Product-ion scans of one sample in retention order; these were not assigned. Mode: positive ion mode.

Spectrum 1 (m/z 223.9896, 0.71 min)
mz: 70.0651, int: 0.102
mz: 105.0034, int: 0.062
mz: 116.9884, int: 0.119
mz: 134.9990, int: 0.934
mz: 145.0347, int: 0.167
mz: 153.0097, int: 0.472
mz: 162.9940, int: 0.952
mz: 173.0298, int: 0.307
mz: 190.9890, int: 1.000
mz: 218.9841, int: 0.988

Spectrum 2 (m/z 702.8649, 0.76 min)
mz: 90.9781, int: 0.513
mz: 158.9668, int: 0.460
mz: 160.9710, int: 0.098
mz: 226.9558, int: 1.000
mz: 227.9596, int: 0.098
mz: 228.9604, int: 0.374
mz: 362.9334, int: 0.132
mz: 364.9378, int: 0.100
mz: 486.8196, int: 0.092
mz: 554.8079, int: 0.087

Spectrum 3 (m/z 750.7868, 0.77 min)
mz: 122.9246, int: 1.000
mz: 150.9197, int: 0.125
mz: 174.9387, int: 0.136
mz: 190.9126, int: 0.385
mz: 226.9522, int: 0.100
mz: 242.9266, int: 0.416
mz: 258.9004, int: 0.773
mz: 274.8745, int: 0.165
mz: 394.8772, int: 0.190
mz: 462.8648, int: 0.081

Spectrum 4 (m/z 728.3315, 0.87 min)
mz: 86.0612, int: 0.343
mz: 89.1086, int: 0.608
mz: 115.0886, int: 0.229
mz: 116.0722, int: 0.281
mz: 131.0835, int: 0.419
mz: 184.1475, int: 0.285
mz: 334.2149, int: 0.231
mz: 491.2186, int: 0.496
mz: 579.3205, int: 1.000
mz: 580.3005, int: 0.236

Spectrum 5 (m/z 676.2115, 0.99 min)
mz: 311.0199, int: 0.090
mz: 311.0809, int: 0.090
mz: 339.0151, int: 0.150
mz: 357.1093, int: 0.084
mz: 414.1092, int: 0.107
mz: 427.1165, int: 0.103
mz: 444.1419, int: 0.206
mz: 457.1255, int: 1.000
mz: 518.1420, int: 0.123
mz: 584.2003, int: 0.085

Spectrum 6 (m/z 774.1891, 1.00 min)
mz: 339.0187, int: 0.070
mz: 357.1131, int: 0.063
mz: 414.1139, int: 0.082
mz: 427.1208, int: 0.106
mz: 444.1464, int: 0.201
mz: 457.1307, int: 1.000
mz: 518.1473, int: 0.318
mz: 584.2060, int: 0.101
mz: 658.2092, int: 0.063
mz: 676.2181, int: 0.192

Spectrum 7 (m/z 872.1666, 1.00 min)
mz: 339.0130, int: 0.063
mz: 427.1156, int: 0.096
mz: 444.1433, int: 0.188
mz: 457.1270, int: 1.000
mz: 457.1934, int: 0.062
mz: 458.1346, int: 0.066
mz: 518.1437, int: 0.540
mz: 584.2009, int: 0.147
mz: 658.2029, int: 0.085
mz: 676.2143, int: 0.664

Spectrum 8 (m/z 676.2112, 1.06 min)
mz: 254.0230, int: 0.257
mz: 256.0753, int: 0.114
mz: 311.0812, int: 0.169
mz: 368.1034, int: 0.155
mz: 414.1092, int: 0.326
mz: 428.1228, int: 0.132
mz: 445.1470, int: 0.199
mz: 457.1287, int: 0.411
mz: 458.1307, int: 1.000
mz: 519.1486, int: 0.128

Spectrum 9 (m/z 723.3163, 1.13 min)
mz: 86.0612, int: 1.000
mz: 89.1086, int: 0.495
mz: 113.0728, int: 0.243
mz: 213.0909, int: 0.280
mz: 231.1014, int: 0.213
mz: 247.1809, int: 0.465
mz: 259.0975, int: 0.650
mz: 334.2152, int: 0.437
mz: 372.1118, int: 0.189
mz: 465.2393, int: 0.391

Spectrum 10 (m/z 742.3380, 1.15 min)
mz: 150.0574, int: 0.068
mz: 159.0792, int: 0.055
mz: 199.1590, int: 0.068
mz: 200.1428, int: 0.112
mz: 272.0932, int: 0.049
mz: 304.2041, int: 0.083
mz: 418.2016, int: 0.043
mz: 435.2293, int: 0.160
mz: 576.2742, int: 0.078
mz: 593.3006, int: 1.000

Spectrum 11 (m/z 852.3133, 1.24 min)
mz: 262.1197, int: 0.103
mz: 290.1150, int: 0.124
mz: 349.1521, int: 0.098
mz: 421.1378, int: 0.160
mz: 465.2436, int: 0.090
mz: 480.1745, int: 0.103
mz: 666.2394, int: 0.091
mz: 736.3289, int: 0.171
mz: 754.3395, int: 1.000
mz: 852.3162, int: 0.199

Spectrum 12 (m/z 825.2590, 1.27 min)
mz: 283.1226, int: 0.253
mz: 339.0149, int: 0.080
mz: 414.1091, int: 0.123
mz: 427.1167, int: 0.086
mz: 444.1421, int: 0.156
mz: 457.1259, int: 1.000
mz: 518.1423, int: 0.344
mz: 584.2016, int: 0.136
mz: 676.2118, int: 0.236
mz: 825.2610, int: 0.134

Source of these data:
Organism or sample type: Burkholderia
Mass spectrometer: Orbitrap ID-X
Extract: XAD resin
Method: Orbitrap ID-X LC-MS/MS
Medium: M9
Study: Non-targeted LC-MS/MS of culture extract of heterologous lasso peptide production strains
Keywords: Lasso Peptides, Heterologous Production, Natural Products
